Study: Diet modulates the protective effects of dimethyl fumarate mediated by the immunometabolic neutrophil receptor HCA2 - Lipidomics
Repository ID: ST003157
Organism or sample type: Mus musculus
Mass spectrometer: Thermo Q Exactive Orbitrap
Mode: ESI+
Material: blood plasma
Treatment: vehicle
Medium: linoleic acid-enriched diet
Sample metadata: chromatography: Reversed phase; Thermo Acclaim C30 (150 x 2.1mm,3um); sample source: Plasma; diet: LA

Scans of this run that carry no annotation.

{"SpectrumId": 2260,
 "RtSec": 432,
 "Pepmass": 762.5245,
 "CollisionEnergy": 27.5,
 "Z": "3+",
 "ions": [[1257.041, 3], [1015.016, 3], [972.959, 3], [769.884, 3], [640.934, 3], [542.476, 2], [459.289, 2], [336.072, 2], [310.282, 8], [309.280, 100], [246.912, 2], [184.073, 6], [177.112, 4]]}

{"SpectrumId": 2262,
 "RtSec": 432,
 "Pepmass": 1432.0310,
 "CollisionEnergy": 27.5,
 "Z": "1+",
 "ions": [[985.849, 3], [892.965, 3], [853.099, 3], [727.502, 5], [668.429, 3], [667.422, 3], [545.445, 3], [544.438, 7], [543.437, 6], [520.511, 3], [264.269, 13], [204.087, 13], [186.077, 3], [184.074, 100], [146.982, 14], [126.055, 9]]}

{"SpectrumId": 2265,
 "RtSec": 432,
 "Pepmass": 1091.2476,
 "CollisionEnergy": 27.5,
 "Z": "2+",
 "ions": [[1063.336, 4], [1061.272, 4], [727.514, 7], [641.429, 4], [593.459, 7], [381.882, 3], [325.917, 3], [310.282, 10], [309.280, 100], [278.089, 3], [219.540, 2], [177.113, 4], [159.488, 2]]}

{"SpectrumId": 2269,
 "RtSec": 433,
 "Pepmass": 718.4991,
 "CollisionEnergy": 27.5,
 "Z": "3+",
 "ions": [[1001.299, 3], [745.608, 3], [659.400, 4], [627.949, 2], [594.460, 7], [463.263, 3], [353.306, 3], [310.282, 22], [309.279, 100], [287.151, 3], [283.262, 5], [283.177, 2], [184.073, 7], [177.112, 7], [175.097, 2]]}

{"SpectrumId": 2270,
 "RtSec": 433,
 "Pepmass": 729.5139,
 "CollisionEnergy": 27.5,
 "ions": [[670.450, 5], [546.450, 14], [545.443, 7], [544.443, 6], [524.466, 7], [300.875, 4], [211.230, 4], [199.803, 4], [185.077, 15], [184.074, 100], [148.987, 8], [147.986, 5], [146.982, 43], [91.952, 27], [87.100, 7], [86.097, 12], [71.927, 4]]}

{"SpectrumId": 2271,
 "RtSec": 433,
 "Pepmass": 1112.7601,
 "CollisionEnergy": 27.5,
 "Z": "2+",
 "ions": [[2188.072, 7], [1919.185, 7], [1918.576, 8], [1104.284, 6], [677.142, 5], [543.433, 6], [410.967, 5], [310.284, 15], [309.279, 100], [219.916, 5], [177.112, 3], [161.482, 4]]}

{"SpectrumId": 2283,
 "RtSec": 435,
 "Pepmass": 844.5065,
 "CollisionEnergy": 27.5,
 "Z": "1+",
 "ions": [[776.524, 19], [717.447, 27], [593.456, 100], [571.472, 8], [489.237, 4], [285.243, 7], [184.074, 29], [146.982, 49], [91.953, 3], [89.060, 3], [86.097, 30], [65.939, 5]]}

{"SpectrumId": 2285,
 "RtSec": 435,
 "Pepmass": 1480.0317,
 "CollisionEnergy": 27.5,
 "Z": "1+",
 "ions": [[858.230, 7], [776.516, 21], [726.499, 28], [717.449, 32], [667.433, 34], [593.456, 100], [554.065, 7], [543.440, 53], [521.461, 15], [419.713, 6], [380.260, 7], [364.176, 7], [285.244, 10], [221.037, 8], [198.090, 10], [184.074, 7], [146.982, 74]]}

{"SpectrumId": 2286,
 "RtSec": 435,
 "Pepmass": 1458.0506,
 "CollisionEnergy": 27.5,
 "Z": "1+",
 "ions": [[759.005, 2], [184.074, 100], [146.983, 4], [125.000, 2]]}

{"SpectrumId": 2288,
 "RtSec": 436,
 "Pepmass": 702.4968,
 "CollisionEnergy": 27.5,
 "ions": [[185.077, 15], [184.074, 100], [86.097, 4]]}

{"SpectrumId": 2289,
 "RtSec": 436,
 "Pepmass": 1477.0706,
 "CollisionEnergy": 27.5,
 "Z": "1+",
 "ions": [[1234.726, 20], [976.737, 22], [786.863, 18], [723.536, 23], [717.449, 30], [664.467, 59], [634.807, 16], [614.869, 17], [593.450, 49], [540.477, 100], [352.714, 16], [226.051, 14], [146.982, 27]]}

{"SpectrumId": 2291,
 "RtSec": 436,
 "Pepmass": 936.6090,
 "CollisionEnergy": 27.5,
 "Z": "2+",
 "ions": [[1739.546, 6], [861.497, 5], [559.118, 5], [310.283, 21], [309.280, 100], [226.982, 3], [187.960, 4], [178.851, 3], [178.554, 3], [177.112, 10], [133.087, 33], [131.071, 3]]}

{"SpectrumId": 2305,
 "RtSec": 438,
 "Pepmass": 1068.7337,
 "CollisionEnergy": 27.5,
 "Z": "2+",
 "ions": [[1944.170, 3], [1045.452, 3], [766.776, 3], [677.873, 3], [310.283, 14], [309.280, 100], [184.074, 4], [177.112, 2]]}

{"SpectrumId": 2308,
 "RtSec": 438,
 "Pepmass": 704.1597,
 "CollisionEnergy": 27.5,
 "ions": [[184.074, 100], [86.097, 3]]}

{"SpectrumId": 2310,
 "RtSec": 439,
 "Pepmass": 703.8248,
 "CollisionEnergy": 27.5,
 "ions": [[309.280, 8], [186.078, 6], [185.077, 16], [184.074, 100], [133.086, 2], [89.060, 4], [86.097, 3]]}

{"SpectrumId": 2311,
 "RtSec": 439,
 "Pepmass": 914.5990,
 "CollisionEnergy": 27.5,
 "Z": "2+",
 "ions": [[1500.189, 6], [1157.179, 5], [802.413, 5], [650.935, 5], [604.799, 6], [493.077, 4], [425.474, 4], [381.854, 4], [311.294, 5], [310.283, 18], [309.279, 100], [177.112, 7], [158.412, 3], [140.085, 3], [137.060, 3], [133.087, 28], [129.330, 3]]}

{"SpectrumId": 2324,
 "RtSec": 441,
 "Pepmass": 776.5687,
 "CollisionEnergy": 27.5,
 "ions": [[717.449, 12], [593.456, 100], [571.474, 10], [489.240, 4], [413.208, 3], [285.243, 12], [203.181, 2], [185.077, 4], [184.074, 28], [146.982, 90], [133.102, 2], [95.086, 4], [86.097, 47], [81.070, 2], [71.086, 2], [69.070, 2], [65.939, 5], [57.070, 3]]}

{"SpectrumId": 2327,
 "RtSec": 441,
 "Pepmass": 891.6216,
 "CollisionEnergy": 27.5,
 "ions": [[829.917, 28], [827.247, 24], [309.279, 67], [133.086, 37], [93.029, 20], [91.952, 100], [89.060, 99], [87.010, 19]]}

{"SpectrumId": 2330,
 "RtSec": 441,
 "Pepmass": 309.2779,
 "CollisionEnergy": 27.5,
 "ions": [[212.235, 29], [175.794, 22], [170.878, 21], [101.853, 21], [91.950, 100]]}

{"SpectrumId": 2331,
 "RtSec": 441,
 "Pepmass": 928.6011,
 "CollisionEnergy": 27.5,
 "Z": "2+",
 "ions": [[1469.353, 17], [848.487, 16], [731.554, 18], [726.170, 16], [493.137, 18], [310.282, 23], [309.279, 100], [283.185, 11], [270.303, 11], [247.830, 13], [243.651, 12], [238.433, 10], [228.049, 11], [174.801, 9], [146.402, 10], [136.261, 9], [133.086, 28], [127.766, 9]]}

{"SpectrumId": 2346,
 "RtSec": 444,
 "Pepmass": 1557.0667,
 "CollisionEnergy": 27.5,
 "ions": [[1239.886, 54], [752.528, 55], [722.208, 47], [705.696, 49], [619.472, 77], [569.456, 73], [268.943, 37], [184.074, 100], [171.368, 33], [151.027, 27], [146.982, 96], [114.182, 23]]}

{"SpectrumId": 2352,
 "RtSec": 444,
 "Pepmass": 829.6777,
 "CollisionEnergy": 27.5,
 "ions": [[184.074, 100], [91.952, 5], [86.097, 5]]}

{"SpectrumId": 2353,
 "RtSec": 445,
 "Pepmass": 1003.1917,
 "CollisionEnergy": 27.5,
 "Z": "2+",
 "ions": [[1723.086, 5], [705.138, 4], [505.498, 5], [311.296, 5], [310.283, 15], [309.279, 100], [262.129, 3], [254.167, 3], [177.111, 5], [164.146, 3], [162.497, 3], [141.376, 3]]}

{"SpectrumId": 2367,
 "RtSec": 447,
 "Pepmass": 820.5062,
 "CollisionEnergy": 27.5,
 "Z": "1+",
 "ions": [[761.476, 2], [752.522, 26], [693.449, 38], [637.486, 6], [569.456, 87], [547.474, 26], [465.238, 4], [211.206, 2], [184.074, 3], [164.993, 3], [146.982, 100], [95.086, 3], [91.955, 4], [91.948, 4], [86.097, 39], [77.049, 2], [71.073, 3]]}

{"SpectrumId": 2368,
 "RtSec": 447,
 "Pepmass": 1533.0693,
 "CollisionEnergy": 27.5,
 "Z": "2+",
 "ions": [[852.551, 11], [803.543, 40], [802.537, 34], [793.477, 13], [753.527, 52], [752.523, 82], [744.456, 28], [743.468, 37], [694.454, 30], [693.450, 65], [670.490, 9], [669.486, 28], [620.473, 38], [619.472, 57], [570.459, 37], [569.456, 100], [548.478, 10], [547.470, 21]]}

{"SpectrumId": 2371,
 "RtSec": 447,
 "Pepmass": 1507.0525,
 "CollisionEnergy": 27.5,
 "ions": [[777.507, 12], [776.521, 14], [753.523, 14], [752.519, 33], [718.453, 13], [717.451, 12], [694.448, 20], [693.445, 38], [619.471, 24], [594.459, 26], [593.459, 44], [570.458, 26], [569.454, 75], [547.475, 22], [465.238, 11], [198.090, 11], [184.075, 22], [146.982, 100]]}

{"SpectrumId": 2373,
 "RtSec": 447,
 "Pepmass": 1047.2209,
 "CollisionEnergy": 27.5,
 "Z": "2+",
 "ions": [[1466.298, 2], [737.379, 2], [310.283, 17], [309.280, 100], [177.112, 3]]}

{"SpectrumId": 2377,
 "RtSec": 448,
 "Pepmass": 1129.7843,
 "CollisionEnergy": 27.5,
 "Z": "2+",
 "ions": [[1326.049, 20], [1230.566, 21], [776.521, 37], [753.528, 47], [752.523, 98], [717.453, 32], [694.459, 36], [693.457, 54], [673.498, 20], [594.459, 21], [593.457, 71], [570.468, 25], [569.456, 100], [547.474, 27], [443.815, 16], [404.154, 18], [215.514, 13]]}

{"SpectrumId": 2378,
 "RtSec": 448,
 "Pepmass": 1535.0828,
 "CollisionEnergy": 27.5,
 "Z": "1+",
 "ions": [[1329.159, 11], [1171.298, 10], [911.395, 9], [752.519, 16], [694.451, 10], [693.447, 11], [621.478, 15], [570.460, 13], [569.450, 28], [548.473, 12], [532.405, 9], [263.626, 9], [220.887, 12], [208.035, 9], [188.007, 10], [184.074, 100], [146.982, 47], [117.672, 11]]}

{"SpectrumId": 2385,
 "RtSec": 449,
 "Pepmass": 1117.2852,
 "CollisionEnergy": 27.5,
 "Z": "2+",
 "ions": [[753.527, 25], [752.522, 76], [694.453, 20], [693.571, 2], [693.449, 64], [693.325, 2], [570.459, 28], [569.456, 100], [548.479, 7], [547.473, 24], [465.241, 4], [198.089, 4]]}
